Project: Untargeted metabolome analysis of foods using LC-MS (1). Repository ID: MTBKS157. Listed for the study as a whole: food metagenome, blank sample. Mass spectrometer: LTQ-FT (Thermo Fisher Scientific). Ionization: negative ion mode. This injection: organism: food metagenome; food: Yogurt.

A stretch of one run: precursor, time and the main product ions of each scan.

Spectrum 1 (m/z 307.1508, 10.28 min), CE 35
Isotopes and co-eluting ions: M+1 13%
strong (>30%): 145.0308 217.1565
medium (5-30%): 101.0984 247.1613 253.2098 261.0604 289.1708
weak (<5%): 271.2847

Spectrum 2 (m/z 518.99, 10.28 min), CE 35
strong (>30%): 304.9852
medium (5-30%): 174.9629 288.9716 389.0413 405.0781 473.2036
weak (<5%): 388.0743

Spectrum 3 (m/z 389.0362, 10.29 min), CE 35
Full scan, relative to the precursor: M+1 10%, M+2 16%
strong (>30%): 174.9428 275.1328
medium (5-30%): 130.9661 159.0025 259.2059 343.0763 371.2299
weak (<5%): 273.0358 344.9804 353.2766 370.1574

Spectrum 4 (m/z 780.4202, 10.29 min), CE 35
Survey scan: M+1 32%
strong (>30%): 386.3382 507.3162 578.4708 634.4443
medium (5-30%): 227.7690 247.0569 264.0548 272.1691 361.2067 368.0978 449.4246 481.4001 508.1658 514.4465 515.2418 666.4289 682.0751 744.2886 766.0562
weak (<5%): 427.9197 472.4136 564.6232 590.7465

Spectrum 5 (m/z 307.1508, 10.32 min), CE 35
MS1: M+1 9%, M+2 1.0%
strong (>30%): 145.1272 217.0750
medium (5-30%): 100.9838 160.9871 187.2371 247.1865 253.1241 259.1078 271.1923 289.2147
weak (<5%): 229.1519

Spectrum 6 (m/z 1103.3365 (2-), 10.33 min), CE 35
strong (>30%): 1073.3767 1082.3848 1949.2606 1990.6925
medium (5-30%): 941.4237 962.3145 992.3484 1001.4653 1022.4728 1043.3787 1052.4148 1642.4431 1985.6093

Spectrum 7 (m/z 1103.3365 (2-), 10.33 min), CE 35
strong (>30%): 1073.5771 1082.5807
medium (5-30%): 962.2974 962.9908 1022.3989 1043.5171 1052.3212 1052.9633 1661.4613 1982.6458
weak (<5%): 1001.4989 1642.2875

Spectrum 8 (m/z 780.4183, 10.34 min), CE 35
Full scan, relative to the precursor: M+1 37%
strong (>30%): 368.2197 386.3033 507.5291 578.5135 634.4464
medium (5-30%): 247.0836 272.0176 414.4604 514.4442 515.4920 547.3818 590.6010 606.8697 619.0296 733.9467
weak (<5%): 600.2612

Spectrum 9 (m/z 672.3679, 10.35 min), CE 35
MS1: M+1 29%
strong (>30%): 354.2601 654.4208
medium (5-30%): 330.3270 451.3181 469.3613 539.6810 557.4246 626.1219 637.4918 655.4216
weak (<5%): 336.2051

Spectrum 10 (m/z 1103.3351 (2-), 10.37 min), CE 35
strong (>30%): 1073.3693 1082.3386
medium (5-30%): 962.3727 1043.4075 1052.3577 1661.4314 1985.7029 1987.1370
weak (<5%): 860.9390 941.3180 1022.1460 1642.4320 1883.5048

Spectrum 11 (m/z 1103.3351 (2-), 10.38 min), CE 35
strong (>30%): 1073.5980 1082.5494
medium (5-30%): 962.9185 1001.5521 1043.3926 1043.9943 1052.3727 1052.9993 1661.5100
weak (<5%): 962.2769 1022.6598 1985.7064

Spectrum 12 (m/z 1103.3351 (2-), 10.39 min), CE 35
strong (>30%): 1073.7030 1074.4918 1082.7081
medium (5-30%): 932.9412 962.2546 962.9688 993.0126 1043.7034 1044.4739 1052.7379 1053.4243 1083.3977
weak (<5%): 861.2168 1001.6248 1662.5372 1986.5131

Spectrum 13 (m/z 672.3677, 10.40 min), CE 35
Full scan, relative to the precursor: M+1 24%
strong (>30%): 354.2634 654.4279
medium (5-30%): 451.2722 469.3747 540.2344 557.4721 637.4902 655.4476

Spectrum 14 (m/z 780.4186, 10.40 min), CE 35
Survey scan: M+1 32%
strong (>30%): 386.2328 507.4092 634.2392
medium (5-30%): 247.1760 264.1689 361.3591 368.2120 463.3620 497.3721 578.5519 590.5494 695.2473 700.0694 762.4244
weak (<5%): 394.2514 417.3850 508.3745 655.4276

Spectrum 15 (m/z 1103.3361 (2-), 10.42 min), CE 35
strong (>30%): 1073.3329 1082.3898
medium (5-30%): 860.9022 932.3071 941.3827 962.3983 971.4031 992.3312 1022.3492 1043.3923 1052.4971 1074.0216 1642.4769 1661.3108 1963.7605 1977.4807 1985.5868
weak (<5%): 1152.4600

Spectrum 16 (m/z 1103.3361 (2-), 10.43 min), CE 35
strong (>30%): 1073.5582 1082.5494
medium (5-30%): 932.5006 962.5714 1043.3301 1043.9426 1052.5991

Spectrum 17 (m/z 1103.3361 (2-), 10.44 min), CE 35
strong (>30%): 1073.6477 1082.6797 1982.2400
medium (5-30%): 962.3651 963.0538 992.6338 1001.6111 1022.7103 1043.6763 1052.3923 1053.1013 1074.3958 1083.3904 1986.3855 1993.9686
weak (<5%): 860.9415 941.5344 972.0640 1044.4869

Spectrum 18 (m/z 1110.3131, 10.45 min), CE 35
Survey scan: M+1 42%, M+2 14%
strong (>30%): 948.3065 1092.3010
medium (5-30%): 666.9668 685.3164 748.2615 768.1984 786.3230 870.2739 888.2830 930.2136

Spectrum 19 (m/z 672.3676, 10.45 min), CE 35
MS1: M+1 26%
strong (>30%): 354.3404 469.4156 654.4061
medium (5-30%): 330.1824 451.2161 539.5167 557.4411 587.9241 625.7028 636.2919 655.4579
weak (<5%): 637.4731

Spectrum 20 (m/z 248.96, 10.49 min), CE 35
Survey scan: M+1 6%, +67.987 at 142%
strong (>30%): 112.9315
medium (5-30%): 180.8557

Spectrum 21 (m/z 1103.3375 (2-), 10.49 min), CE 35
strong (>30%): 1073.7510 1082.8243
medium (5-30%): 962.8457 1043.3091 1044.1079 1052.9413 1074.3888 1083.5203 1976.6736 1991.9384
weak (<5%): 932.5029 942.0535 1986.5061

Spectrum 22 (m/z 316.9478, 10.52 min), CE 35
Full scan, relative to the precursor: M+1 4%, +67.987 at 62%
strong (>30%): 248.8657
medium (5-30%): 180.9191

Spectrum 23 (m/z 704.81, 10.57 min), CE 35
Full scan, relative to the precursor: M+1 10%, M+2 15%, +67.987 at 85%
strong (>30%): 468.6973 536.7395 552.6783 620.5738
medium (5-30%): 316.8857 384.7170 400.7880 452.7613 484.8107 568.5187 636.4774

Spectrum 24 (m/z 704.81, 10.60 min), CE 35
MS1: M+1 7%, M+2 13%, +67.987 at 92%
strong (>30%): 468.6962 536.6541 552.5964 620.5338
medium (5-30%): 316.9317 384.9030 400.8110 452.6965 484.6865 568.4955 636.5303
weak (<5%): 249.0094

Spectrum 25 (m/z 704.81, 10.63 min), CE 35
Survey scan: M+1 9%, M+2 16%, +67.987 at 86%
strong (>30%): 536.7159 552.5562 620.5389
medium (5-30%): 316.9309 384.8027 400.7533 452.8312 484.7201 568.5741 636.4692

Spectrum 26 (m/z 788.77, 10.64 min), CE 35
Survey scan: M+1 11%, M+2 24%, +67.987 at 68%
strong (>30%): 552.8784 636.3976 704.0872
medium (5-30%): 484.6680 536.4329 642.7014

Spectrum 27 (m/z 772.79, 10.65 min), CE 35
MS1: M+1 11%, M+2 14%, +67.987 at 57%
strong (>30%): 452.6750 468.3718 536.7420 620.4525 636.3511 688.0711 688.9910 704.6978
medium (5-30%): 484.3483 552.8793 604.5449 636.9652

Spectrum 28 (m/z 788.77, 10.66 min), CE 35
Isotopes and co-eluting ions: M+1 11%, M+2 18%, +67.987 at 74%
strong (>30%): 627.0695

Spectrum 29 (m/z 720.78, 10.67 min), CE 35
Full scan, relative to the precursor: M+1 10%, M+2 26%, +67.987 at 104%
strong (>30%): 552.5868 568.5645 636.4665
medium (5-30%): 316.8351 400.7198 416.8303 468.8165 500.4712 652.3412
weak (<5%): 584.6276

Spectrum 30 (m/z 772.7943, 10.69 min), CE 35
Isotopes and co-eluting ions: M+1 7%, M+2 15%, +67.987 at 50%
strong (>30%): 536.5798 604.6797 620.5987 688.3890
medium (5-30%): 317.0131 384.8138 452.6780 468.7187 484.7938 520.6100 552.6220 604.0500 636.7375 704.4980
weak (<5%): 332.9173

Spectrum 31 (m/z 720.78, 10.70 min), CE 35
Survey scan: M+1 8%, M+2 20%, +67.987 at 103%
strong (>30%): 552.5740 568.5161 636.5172
medium (5-30%): 316.8591 400.6797 468.7243 500.7637
weak (<5%): 332.7679

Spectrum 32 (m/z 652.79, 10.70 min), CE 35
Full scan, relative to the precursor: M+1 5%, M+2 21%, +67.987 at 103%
strong (>30%): 500.5408 568.4933
medium (5-30%): 332.8038 348.7444 400.7407 416.4674
weak (<5%): 248.9508

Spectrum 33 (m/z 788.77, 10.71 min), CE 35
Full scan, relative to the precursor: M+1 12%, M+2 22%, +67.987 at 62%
strong (>30%): 468.7288 536.9410 552.0311 620.4008 636.7499 720.8581
medium (5-30%): 636.0609 652.5350 704.7114

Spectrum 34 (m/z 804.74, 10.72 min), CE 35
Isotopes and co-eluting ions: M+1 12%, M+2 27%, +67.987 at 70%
strong (>30%): 568.5816 652.8022
medium (5-30%): 468.9617 500.6095 552.6899 636.7467 736.9093 754.6342 760.0928

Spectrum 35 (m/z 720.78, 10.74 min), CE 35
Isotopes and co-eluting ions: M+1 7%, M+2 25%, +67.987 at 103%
strong (>30%): 468.7277 484.6782 552.8312 568.5436 636.4880
medium (5-30%): 248.9346 348.7119 384.8625 416.7057 552.1882 584.2593 652.9835 673.9523

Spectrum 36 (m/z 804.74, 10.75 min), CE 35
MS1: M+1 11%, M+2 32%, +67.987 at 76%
strong (>30%): 400.8919 552.6941 568.6483 636.6511 720.5253
medium (5-30%): 500.8106 579.1472 652.0609 653.0440 717.0121

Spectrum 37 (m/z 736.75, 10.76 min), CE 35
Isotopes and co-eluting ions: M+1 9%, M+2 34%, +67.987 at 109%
strong (>30%): 500.7901 568.5327 652.4526
medium (5-30%): 249.1368 325.0089 348.8440 484.8676 515.1569 584.5983 600.8497 668.9780 719.3961

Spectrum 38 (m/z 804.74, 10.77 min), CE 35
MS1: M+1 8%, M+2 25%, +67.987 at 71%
strong (>30%): 552.5195 719.8156 720.6525 736.6976
medium (5-30%): 416.8538 500.6033 568.6804 574.9717 584.7390 636.4321 652.7376

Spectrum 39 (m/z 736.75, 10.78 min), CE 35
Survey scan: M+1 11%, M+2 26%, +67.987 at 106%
strong (>30%): 500.6770 568.3627 574.8199 652.4532
medium (5-30%): 429.1945 484.9905 582.7361 584.4846 650.8716 668.7052 690.3991

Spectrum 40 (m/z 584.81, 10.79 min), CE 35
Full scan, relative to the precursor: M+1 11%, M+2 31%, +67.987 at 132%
strong (>30%): 332.9328 348.7518 416.8299 499.9999
medium (5-30%): 248.9510 332.1201 416.2282 431.8724 501.2687 501.9030 516.6048 538.0245 542.4272 575.3690
